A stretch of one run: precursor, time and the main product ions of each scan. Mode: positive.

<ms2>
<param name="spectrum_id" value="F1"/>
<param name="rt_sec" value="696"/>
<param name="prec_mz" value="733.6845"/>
<mz>184.0730 185.0761 201.1650 217.1981 287.2697 367.3356 369.3484 445.4007 457.4145 511.4579 593.5250 607.5441 733.6863</mz>
<RelativeIntensity>179 28 9 9 11 103 102 33 9 8 14 19 999</RelativeIntensity>
</ms2>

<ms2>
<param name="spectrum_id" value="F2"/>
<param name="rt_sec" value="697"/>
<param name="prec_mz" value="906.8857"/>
<mz>577.5175 578.5267 579.5319 603.5362 604.5374 605.5471 606.5503 607.5584 632.5652 633.6044 635.6310 889.8301</mz>
<RelativeIntensity>153 63 153 51 172 999 450 915 50 466 140 103</RelativeIntensity>
</ms2>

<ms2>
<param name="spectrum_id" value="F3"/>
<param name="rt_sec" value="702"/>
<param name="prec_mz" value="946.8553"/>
<mz>603.5342 647.6342 673.5963 673.6505 929.8884</mz>
<RelativeIntensity>132 999 57 148 92</RelativeIntensity>
</ms2>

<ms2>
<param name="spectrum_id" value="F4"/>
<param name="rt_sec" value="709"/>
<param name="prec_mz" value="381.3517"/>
<mz>102.1279 103.1317 191.1819 217.1924 229.1945 299.2773 311.2770 381.3517</mz>
<RelativeIntensity>999 477 48 57 54 154 72 802</RelativeIntensity>
</ms2>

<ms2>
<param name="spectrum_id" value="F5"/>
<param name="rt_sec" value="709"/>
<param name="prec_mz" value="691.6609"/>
<mz>301.1414 413.2661 691.6548</mz>
<RelativeIntensity>262 999 833</RelativeIntensity>
</ms2>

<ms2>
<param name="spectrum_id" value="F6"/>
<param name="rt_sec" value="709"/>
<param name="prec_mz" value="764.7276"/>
<mz>102.1274 299.2708 301.2819 367.3344 369.3538 381.3489 383.3713 623.5228 747.7078 764.7281</mz>
<RelativeIntensity>119 69 45 55 999 265 243 63 70 560</RelativeIntensity>
</ms2>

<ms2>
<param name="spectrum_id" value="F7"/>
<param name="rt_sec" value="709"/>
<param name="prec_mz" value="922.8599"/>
<mz>621.5604 623.5771 649.5922 922.8601</mz>
<RelativeIntensity>46 999 450 765</RelativeIntensity>
</ms2>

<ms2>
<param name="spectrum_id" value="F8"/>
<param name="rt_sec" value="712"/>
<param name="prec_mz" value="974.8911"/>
<mz>369.3513 621.5643 623.5768 647.5762 649.5898 675.6083 701.6375 974.8985</mz>
<RelativeIntensity>23 22 90 41 340 517 57 999</RelativeIntensity>
</ms2>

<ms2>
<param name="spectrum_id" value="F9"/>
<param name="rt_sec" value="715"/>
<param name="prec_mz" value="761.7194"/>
<mz>184.0727 185.0749 367.3360 369.3539 473.4383 761.7170</mz>
<RelativeIntensity>505 80 76 122 33 999</RelativeIntensity>
</ms2>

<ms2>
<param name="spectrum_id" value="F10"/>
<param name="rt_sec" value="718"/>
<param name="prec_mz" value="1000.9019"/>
<mz>369.3502 603.5209 621.5484 623.5737 649.5784 649.6119 673.5961 675.6268 701.6298 1000.9074</mz>
<RelativeIntensity>27 18 18 106 27 18 112 21 330 999</RelativeIntensity>
</ms2>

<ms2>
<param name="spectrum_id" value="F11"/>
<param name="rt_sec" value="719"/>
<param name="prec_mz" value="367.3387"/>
<mz>88.1128 89.1159 367.3369</mz>
<RelativeIntensity>999 338 165</RelativeIntensity>
</ms2>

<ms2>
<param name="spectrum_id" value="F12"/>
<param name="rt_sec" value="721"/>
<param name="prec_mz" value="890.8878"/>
<mz>577.5200 589.5208 590.5222 591.5338 591.6031 603.5340 605.5453 617.5504 617.6248 873.7807</mz>
<RelativeIntensity>63 54 48 999 184 400 63 61 316 55</RelativeIntensity>
</ms2>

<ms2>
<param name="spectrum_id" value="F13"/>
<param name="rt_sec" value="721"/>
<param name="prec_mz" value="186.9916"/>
<mz>79.0551 85.9469 88.0220 104.9943 123.0753 127.9560 128.9497 145.1002 145.9637 151.0719 169.9662 186.9913</mz>
<RelativeIntensity>44 46 222 851 83 432 85 150 150 122 999 297</RelativeIntensity>
</ms2>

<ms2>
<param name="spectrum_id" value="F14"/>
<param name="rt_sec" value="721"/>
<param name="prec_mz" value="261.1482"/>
<mz>98.9737 99.9782 158.9971 160.0087 201.0538 201.0694</mz>
<RelativeIntensity>999 127 401 80 271 180</RelativeIntensity>
</ms2>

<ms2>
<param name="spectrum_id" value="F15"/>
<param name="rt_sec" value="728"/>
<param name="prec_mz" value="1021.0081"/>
<mz>577.5206 578.5232 579.5259 605.5500 606.5538 607.5562 634.5859 635.5890 690.6497 691.6551 692.6631 693.6679 717.6765 718.6786 719.6841 720.6939 721.6981 745.7053 746.7121 747.7153 1003.9531</mz>
<RelativeIntensity>70 166 116 291 833 640 70 60 53 90 121 134 144 692 999 695 889 42 198 287 41</RelativeIntensity>
</ms2>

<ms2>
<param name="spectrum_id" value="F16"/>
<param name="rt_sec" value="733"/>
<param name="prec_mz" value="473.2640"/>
<mz>59.0630 88.1117 301.1486 327.9417 357.1426 368.9225 378.9141 400.2892 413.2711 414.2693 414.2866 415.2912 473.2668</mz>
<RelativeIntensity>120 32 30 13 27 10 24 11 211 13 13 11 999</RelativeIntensity>
</ms2>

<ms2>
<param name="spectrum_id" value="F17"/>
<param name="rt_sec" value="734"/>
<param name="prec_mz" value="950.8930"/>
<mz>369.3506 623.5753 649.5897 651.6057 677.6285 950.8873</mz>
<RelativeIntensity>35 150 665 599 34 999</RelativeIntensity>
</ms2>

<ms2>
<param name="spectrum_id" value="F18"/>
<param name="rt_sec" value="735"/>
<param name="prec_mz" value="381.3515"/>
<mz>102.1278 103.1310 299.2732 311.2755 381.3519</mz>
<RelativeIntensity>999 424 127 70 699</RelativeIntensity>
</ms2>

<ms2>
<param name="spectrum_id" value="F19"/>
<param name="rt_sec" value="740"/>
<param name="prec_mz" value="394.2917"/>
<mz>116.1437 149.0205 150.0239 151.0277 152.0336 169.0334 282.1660 377.3232</mz>
<RelativeIntensity>999 111 186 179 48 55 71 55</RelativeIntensity>
</ms2>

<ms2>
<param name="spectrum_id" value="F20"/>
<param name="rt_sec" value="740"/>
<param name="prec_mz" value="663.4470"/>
<mz>327.0704 357.1582 383.1310 439.1970 495.2654 525.8969 549.5207 551.3180 551.3415 579.2907 607.3875 607.4247 663.4543</mz>
<RelativeIntensity>17 14 22 79 350 26 18 122 154 18 293 81 999</RelativeIntensity>
</ms2>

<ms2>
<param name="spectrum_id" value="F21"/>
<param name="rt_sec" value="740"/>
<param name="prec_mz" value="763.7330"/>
<mz>287.2727 369.3514 395.3902 461.4445 475.4553 487.4464 583.5456 609.5519 623.5990 637.5757 763.7339</mz>
<RelativeIntensity>12 278 34 12 50 14 14 12 12 11 999</RelativeIntensity>
</ms2>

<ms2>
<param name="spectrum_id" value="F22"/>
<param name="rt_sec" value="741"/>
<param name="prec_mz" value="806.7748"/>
<mz>367.3315 369.3516 623.5105 789.7433 806.7713</mz>
<RelativeIntensity>51 999 80 113 632</RelativeIntensity>
</ms2>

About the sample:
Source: Homo sapiens
Run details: medium: delipidated serum DMEM; method: positive mode QTOF; time: 24 hours; dose: 200 uM; treatment: BSA-oleic acid; genotype: empty vector; strain: HuH-7_Lok; material: cells
Study: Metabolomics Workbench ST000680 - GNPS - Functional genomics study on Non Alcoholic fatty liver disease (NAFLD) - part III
